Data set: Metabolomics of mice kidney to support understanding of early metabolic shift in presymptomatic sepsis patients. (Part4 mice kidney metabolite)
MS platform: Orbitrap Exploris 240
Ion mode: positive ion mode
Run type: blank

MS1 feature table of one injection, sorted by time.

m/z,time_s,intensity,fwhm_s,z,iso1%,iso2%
369.384,674,7.0e4,8,-,-,-
732.448,675,3.6e5,6,1,57,-
127.112,675,8.3e4,64,-,-,-
99.080,675,8.1e4,25,-,-,-
111.080,675,7.8e4,36,-,-,-
470.812,675,1.2e5,14,-,-,-
136.990,675,6.2e4,12,-,-,-
309.240,676,1.4e5,8,-,-,-
237.221,676,9.1e4,22,-,-,-
269.248,677,3.4e5,7,-,-,-
556.342,677,1.1e5,5,-,-,-
481.817,677,8.4e4,7,-,-,-
246.862,677,8.0e4,43,-,-,-
98.079,677,7.5e4,37,-,-,-
557.348,677,1.3e5,21,-,-,-
448.337,677,9.6e4,7,-,-,-
315.253,677,8.7e4,5,-,-,-
134.959,677,8.5e4,93,-,-,-
653.407,677,6.4e4,4,-,-,-
402.358,677,6.3e4,8,-,-,-
511.328,677,5.9e4,5,-,-,-
339.251,677,5.9e4,3,-,-,-
639.398,677,5.8e4,7,-,-,-
688.421,678,3.0e5,6,1,49,-
527.435,678,8.4e4,5,-,-,-
258.215,678,6.5e4,5,-,-,-
193.159,678,6.4e4,6,-,-,-
168.102,678,5.9e4,5,-,-,-
280.263,679,2.0e5,5,-,-,-
600.369,679,1.7e5,5,-,-,-
139.075,679,7.4e4,9,-,-,-
632.277,679,6.7e4,12,-,-,-
193.122,679,6.3e4,5,-,-,-
644.395,679,2.4e5,6,1,58,-
601.374,679,1.3e5,12,-,-,-
199.133,679,6.3e4,7,-,-,-
349.237,680,1.7e5,5,-,-,-
426.324,680,1.1e5,18,-,-,-
213.185,680,6.3e4,9,-,-,-
790.588,681,1.5e5,8,-,-,-
351.251,681,1.1e5,3,-,-,-
249.206,681,8.2e4,34,-,-,-
440.870,681,7.1e4,15,-,-,-
315.134,681,6.6e4,12,-,-,-
776.233,681,5.8e4,7,-,-,-
404.312,681,8.9e4,6,-,-,-
244.227,681,5.7e4,6,-,-,-
478.368,682,9.8e4,9,-,-,-
483.408,682,8.3e4,5,-,-,-
491.309,682,7.4e4,35,-,-,-
257.190,682,7.1e4,4,-,-,-
608.386,682,7.1e4,6,-,-,-
70.073,682,6.4e4,14,-,-,-
88.039,682,6.1e4,5,-,-,-
502.839,682,5.7e4,5,-,-,-
397.272,682,5.6e4,7,-,-,-
350.327,683,1.7e5,15,-,-,-
144.066,683,8.3e4,55,-,-,-
119.085,683,7.4e4,9,-,-,-
230.183,683,6.9e4,5,-,-,-
225.185,683,5.8e4,9,-,-,-
184.133,683,5.7e4,3,-,-,-
202.144,683,5.6e4,3,-,-,-
699.268,683,2.9e5,114,-,-,-
289.274,683,1.9e5,39,-,-,-
631.393,683,8.3e4,12,-,-,-
369.384,683,6.6e4,7,-,-,-
746.563,684,3.2e5,7,1,42,-
420.333,684,8.2e4,3,-,-,-
472.780,684,6.9e4,8,-,-,-
187.096,684,6.5e4,6,-,-,-
415.211,685,7.3e4,7,-,-,-
716.438,685,6.6e4,5,-,-,-
448.351,685,6.3e4,5,-,-,-
702.537,685,4.5e5,9,1,37,-
535.335,685,8.5e4,11,-,-,-
481.818,685,8.4e4,14,-,-,-
365.303,685,7.7e4,15,-,-,-
103.050,685,6.6e4,10,-,-,-
446.802,685,6.2e4,12,-,-,-
88.021,685,5.8e4,6,-,-,-
691.351,686,1.6e5,70,-,-,-
700.265,686,1.2e5,104,-,-,-
73.969,686,7.0e4,10,-,-,-
793.594,686,6.6e4,8,-,-,-
154.123,686,6.4e4,9,-,-,-
595.372,687,9.3e4,43,-,-,-
469.329,687,8.9e4,29,-,-,-
67.054,687,6.6e4,5,-,-,-
237.185,687,7.2e4,7,-,-,-
347.126,687,6.9e4,20,-,-,-
281.912,687,6.6e4,5,-,-,-
89.964,688,6.0e4,6,-,-,-
529.332,688,5.9e4,4,-,-,-
246.863,689,7.2e4,5,-,-,-
343.296,689,6.9e4,6,-,-,-
213.160,689,6.4e4,13,-,-,-
518.813,689,8.3e4,31,-,-,-
131.070,689,7.2e4,17,-,-,-
197.117,689,7.1e4,7,-,-,-
470.812,689,7.0e4,3,-,-,-
503.799,689,6.6e4,5,-,-,-
221.154,689,6.3e4,6,-,-,-
106.086,689,6.2e4,5,-,-,-
425.375,690,1.2e5,5,-,-,-
549.455,690,7.7e4,16,-,-,-
144.982,690,6.8e4,9,-,-,-
467.301,690,6.0e4,7,-,-,-
553.408,691,5.3e5,22,-,-,-
703.576,691,1.0e5,49,-,-,-
125.032,691,8.2e4,66,-,-,-
255.158,691,7.3e4,19,-,-,-
695.500,691,8.8e4,11,-,-,-
584.437,691,8.0e4,5,-,-,-
371.328,691,6.0e4,5,-,-,-
548.452,692,2.1e5,33,-,-,-
528.768,692,6.4e4,16,-,-,-
617.385,693,8.0e4,9,-,-,-
514.418,693,7.8e4,4,-,-,-
163.075,693,7.8e4,18,-,-,-
632.277,693,6.1e4,5,-,-,-
172.170,693,5.9e4,7,-,-,-
135.080,693,5.5e4,6,-,-,-
75.811,694,7.8e4,65,-,-,-
551.346,694,7.8e4,17,-,-,-
267.231,694,6.9e4,12,-,-,-
747.566,694,6.6e4,3,-,-,-
207.174,694,5.9e4,3,-,-,-
350.947,694,9.2e4,19,-,-,-
543.842,694,7.9e4,11,-,-,-
135.102,694,5.9e4,5,-,-,-
185.154,694,5.7e4,12,-,-,-
554.410,695,1.6e5,20,-,-,-
282.204,695,7.9e4,22,-,-,-
215.126,695,6.5e4,11,-,-,-
85.101,695,6.2e4,15,-,-,-
703.540,696,9.3e4,5,-,-,-
291.195,696,8.4e4,24,-,-,-
193.143,696,8.0e4,12,-,-,-
136.990,696,7.6e4,43,-,-,-
258.215,696,7.4e4,19,-,-,-
113.096,696,7.4e4,7,-,-,-
154.123,696,6.4e4,11,-,-,-
268.227,696,5.4e4,9,-,-,-
114.055,696,7.1e4,4,-,-,-
679.342,697,1.0e5,63,-,-,-
183.174,697,7.1e4,5,-,-,-
343.296,697,6.8e4,3,-,-,-
284.267,697,5.4e4,4,-,-,-
187.096,697,5.3e4,11,-,-,-
477.301,698,8.6e4,8,-,-,-
495.224,698,7.6e4,85,-,-,-
446.802,698,6.9e4,10,-,-,-
472.781,698,6.7e4,6,-,-,-
653.407,698,6.5e4,11,-,-,-
496.385,698,6.0e4,5,-,-,-
438.379,698,5.9e5,9,-,-,-
255.232,698,4.2e5,7,1,20,-
371.363,698,2.4e5,6,1,36,-
377.326,698,1.3e5,14,-,-,-
281.912,698,9.8e4,16,-,-,-
137.096,698,8.8e4,118,-,-,-
285.298,698,8.8e4,68,-,-,-
323.916,698,8.3e4,26,-,-,-
336.326,698,8.3e4,30,-,-,-
143.070,698,7.2e4,16,-,-,-
579.362,698,6.6e4,4,-,-,-
272.258,699,2.2e5,7,-,-,-
277.214,699,1.4e5,5,-,-,-
735.574,699,1.2e5,113,-,-,-
237.221,699,1.2e5,16,-,-,-
609.380,699,1.1e5,106,-,-,-
415.211,699,7.6e4,18,-,-,-
187.133,699,6.9e4,11,-,-,-
365.303,699,6.5e4,3,-,-,-
404.311,699,6.2e4,3,-,-,-
700.428,699,5.5e4,6,-,-,-
639.397,699,5.1e4,3,-,-,-
339.251,700,1.0e5,4,-,-,-
129.091,700,9.9e4,7,-,-,-
199.133,700,7.1e4,14,-,-,-
220.935,700,6.9e4,5,-,-,-
207.159,700,6.7e4,22,-,-,-
297.242,700,6.6e4,8,-,-,-
133.960,700,5.6e4,6,-,-,-
315.253,700,4.5e5,6,1,19,-
139.112,700,8.8e4,205,-,-,-
532.710,700,6.2e4,18,-,-,-
395.356,701,8.7e4,6,-,-,-
503.799,701,6.1e4,3,-,-,-
481.817,702,8.8e4,23,-,-,-
760.464,702,7.9e4,9,-,-,-
241.180,702,7.3e4,15,-,-,-
135.969,702,7.0e4,3,-,-,-
197.117,702,7.0e4,10,-,-,-
127.112,702,5.8e4,4,-,-,-
517.779,702,5.7e4,6,-,-,-
440.268,702,5.4e4,5,-,-,-
402.358,702,1.1e5,19,-,-,-
135.117,702,7.2e4,16,-,-,-
246.862,702,6.9e4,11,-,-,-
746.563,703,3.2e5,8,1,33,-
388.342,703,9.2e4,11,-,-,-
393.298,704,2.9e5,12,-,-,-
139.075,704,7.8e4,17,-,-,-
70.073,704,7.6e4,31,-,-,-
135.102,704,7.5e4,6,-,-,-
103.050,704,5.8e4,4,-,-,-
340.358,704,1.9e5,26,-,-,-
270.316,704,1.3e5,7,-,-,-
129.055,704,8.9e4,58,-,-,-
315.134,704,7.0e4,18,-,-,-
229.143,704,5.7e4,9,-,-,-
554.176,705,5.9e5,5,1,55,35
371.101,705,3.2e5,5,1,36,-
537.149,705,1.1e5,5,-,-,-
579.361,705,8.0e4,15,-,-,-
148.977,705,6.7e4,8,-,-,-
106.086,705,5.0e4,3,-,-,-
703.540,706,1.7e5,7,-,-,-
477.301,706,8.9e4,20,-,-,-
661.312,706,2.8e5,98,-,-,-
521.773,706,1.3e5,19,-,-,-
331.889,706,7.8e4,11,-,-,-
287.269,706,7.7e4,7,-,-,-
168.102,707,5.4e4,6,-,-,-
311.164,708,1.2e5,6,-,-,-
444.405,708,7.9e4,25,-,-,-
213.160,708,7.2e4,18,-,-,-
343.296,708,5.7e4,5,-,-,-
535.335,709,9.3e4,19,-,-,-
237.185,709,7.6e4,16,-,-,-
230.183,709,6.8e4,15,-,-,-
309.241,709,6.5e4,9,-,-,-
543.842,709,6.4e4,5,-,-,-
193.159,709,6.2e4,12,-,-,-
632.278,709,6.2e4,9,-,-,-
152.969,709,6.1e4,4,-,-,-
103.075,709,6.1e4,21,-,-,-
615.487,710,2.5e5,8,-,-,-
441.298,710,1.1e5,260,-,-,-
380.337,710,7.6e4,39,-,-,-
193.122,710,7.5e4,5,-,-,-
172.170,710,6.8e4,15,-,-,-
142.086,710,6.3e4,10,-,-,-
311.295,710,6.1e4,5,-,-,-
267.231,710,5.7e4,10,-,-,-
670.234,710,5.5e4,5,-,-,-
730.531,710,1.0e5,9,-,-,-
491.309,710,7.3e4,10,-,-,-
96.044,710,6.2e4,9,-,-,-
427.378,711,2.2e5,41,-,-,-
369.384,711,2.0e5,9,-,-,-
271.206,711,1.2e5,12,-,-,-
213.185,711,7.7e4,28,-,-,-
85.101,711,7.3e4,4,-,-,-
249.206,711,7.2e4,16,-,-,-
327.078,711,7.1e4,18,-,-,-
98.079,712,6.6e4,3,-,-,-
556.442,712,6.6e4,14,-,-,-
734.570,712,2.3e5,106,-,-,-
246.862,712,8.0e4,11,-,-,-
420.319,713,9.7e4,161,-,-,-
449.360,714,1.0e5,43,-,-,-
297.242,714,6.7e4,16,-,-,-
686.505,714,1.7e5,9,1,37,-
469.296,714,9.3e4,17,-,-,-
517.779,714,8.6e4,20,-,-,-
323.916,714,7.9e4,28,-,-,-
804.492,714,7.4e4,5,-,-,-
503.799,714,7.0e4,26,-,-,-
174.962,714,6.4e4,10,-,-,-
428.381,714,6.4e4,12,-,-,-
377.229,715,2.5e5,5,-,-,-
270.279,715,1.4e5,7,-,-,-
296.899,715,9.1e4,92,-,-,-
792.591,715,8.9e4,17,-,-,-
125.032,715,8.7e4,15,-,-,-
359.243,715,7.1e4,9,-,-,-
348.275,715,1.1e5,6,-,-,-
87.085,715,9.4e4,11,-,-,-
521.829,715,6.7e4,9,-,-,-
352.306,715,6.1e4,5,-,-,-
193.970,715,5.1e4,5,-,-,-
642.479,716,2.3e5,9,1,45,-
220.935,716,7.8e4,33,-,-,-
253.142,716,7.6e4,49,-,-,-
315.134,716,7.2e4,5,-,-,-
573.359,717,7.5e4,7,-,-,-
119.085,717,6.0e4,20,-,-,-
422.311,717,5.3e4,7,-,-,-
303.253,717,8.0e4,5,-,-,-
518.813,717,7.9e4,74,-,-,-
565.855,717,7.8e4,8,-,-,-
197.117,717,5.8e4,9,-,-,-
394.353,718,2.8e5,18,-,-,-
331.889,718,1.0e5,42,-,-,-
281.912,718,9.1e4,25,-,-,-
237.221,718,7.4e4,19,-,-,-
431.777,718,6.8e4,7,-,-,-
237.185,718,6.7e4,3,-,-,-
88.039,718,6.3e4,10,-,-,-
361.222,718,5.8e4,9,-,-,-
111.080,719,7.9e4,82,-,-,-
440.869,719,6.6e4,12,-,-,-
300.290,719,3.9e5,7,-,-,-
684.297,719,1.2e5,102,-,-,-
322.272,719,9.5e4,4,-,-,-
313.178,719,8.2e4,12,-,-,-
291.195,719,7.7e4,16,-,-,-
183.174,719,7.3e4,29,-,-,-
135.102,719,6.4e4,7,-,-,-
388.394,720,2.4e5,6,-,-,-
533.280,720,1.4e5,7,1,41,-
272.258,720,7.9e4,45,-,-,-
537.463,720,7.0e4,14,-,-,-
267.268,720,6.7e4,24,-,-,-
395.356,720,6.3e4,7,-,-,-
230.890,720,6.0e4,8,-,-,-
502.840,720,5.5e4,4,-,-,-
598.453,721,3.2e5,9,1,38,-
287.149,721,7.5e4,14,-,-,-
200.165,721,6.7e4,7,-,-,-
467.301,721,6.4e4,7,-,-,-
532.711,721,6.3e4,7,-,-,-
684.206,721,2.1e5,4,-,-,-
187.133,721,6.7e4,7,-,-,-
268.227,721,6.3e4,3,-,-,-
131.070,722,8.0e4,42,-,-,-
287.269,722,5.8e4,6,-,-,-
185.154,722,5.0e4,3,-,-,-
282.204,723,8.1e4,26,-,-,-
152.969,723,6.7e4,8,-,-,-
109.065,723,6.5e4,8,-,-,-
135.117,723,6.5e4,11,-,-,-
716.438,723,6.2e4,5,-,-,-
446.802,723,6.1e4,13,-,-,-
187.096,723,5.8e4,3,-,-,-
617.385,723,5.7e4,7,-,-,-
114.055,723,5.6e4,4,-,-,-
631.393,723,6.8e4,4,-,-,-
237.185,723,6.5e4,14,-,-,-
365.303,723,6.1e4,5,-,-,-
632.278,723,5.9e4,9,-,-,-
453.859,723,5.6e4,7,-,-,-
491.309,724,7.8e4,7,-,-,-
243.195,724,6.8e4,10,-,-,-
760.464,724,6.2e4,14,-,-,-
97.101,724,6.2e4,16,-,-,-
168.102,724,5.8e4,6,-,-,-
557.349,725,7.8e4,18,-,-,-
551.345,725,7.2e4,5,-,-,-
245.051,725,5.8e4,11,-,-,-
172.170,725,5.8e4,12,-,-,-
502.840,725,6.2e4,5,-,-,-
336.326,725,5.2e4,5,-,-,-
554.429,726,3.0e5,9,1,37,-
255.158,726,7.6e4,18,-,-,-
143.107,726,6.6e4,7,-,-,-
87.077,727,2.3e5,40,-,-,-
470.812,727,2.2e5,4,-,-,-
471.796,727,1.8e5,6,-,-,-
388.342,727,1.3e5,5,-,-,-
483.816,727,1.2e5,18,-,-,-
513.322,727,8.4e4,51,-,-,-
213.185,727,8.3e4,8,-,-,-
326.147,727,8.2e4,16,-,-,-
88.022,727,6.4e4,6,-,-,-
702.537,727,1.3e5,7,-,-,-
153.127,727,6.9e4,6,-,-,-
510.400,728,3.4e5,9,-,-,-
144.102,728,7.1e4,19,-,-,-
445.288,729,5.8e4,8,-,-,-
600.698,729,7.9e4,34,-,-,-
193.970,729,6.8e4,7,-,-,-
197.117,729,6.6e4,9,-,-,-
472.780,729,6.4e4,19,-,-,-
415.211,729,6.4e4,13,-,-,-
332.291,729,5.6e4,5,-,-,-
113.096,730,8.0e4,41,-,-,-
187.133,730,6.4e4,3,-,-,-
658.510,731,1.7e5,7,-,-,-
730.532,731,9.9e4,6,-,-,-
70.073,731,7.8e4,64,-,-,-
521.829,731,6.9e4,5,-,-,-
670.233,731,6.5e4,4,-,-,-
103.050,731,6.2e4,26,-,-,-
87.084,732,1.9e5,11,-,-,-
97.101,732,6.9e4,11,-,-,-
466.374,733,2.0e5,10,1,36,-
344.316,733,1.9e5,5,-,-,-
579.362,733,9.7e4,25,-,-,-
511.404,733,9.5e4,8,-,-,-
502.839,733,8.8e4,8,-,-,-
246.178,733,7.8e4,5,-,-,-
565.855,733,7.2e4,10,-,-,-
632.277,733,6.4e4,9,-,-,-
549.416,733,5.9e4,6,-,-,-
614.484,733,2.6e5,7,1,40,-
193.122,733,8.1e4,32,-,-,-
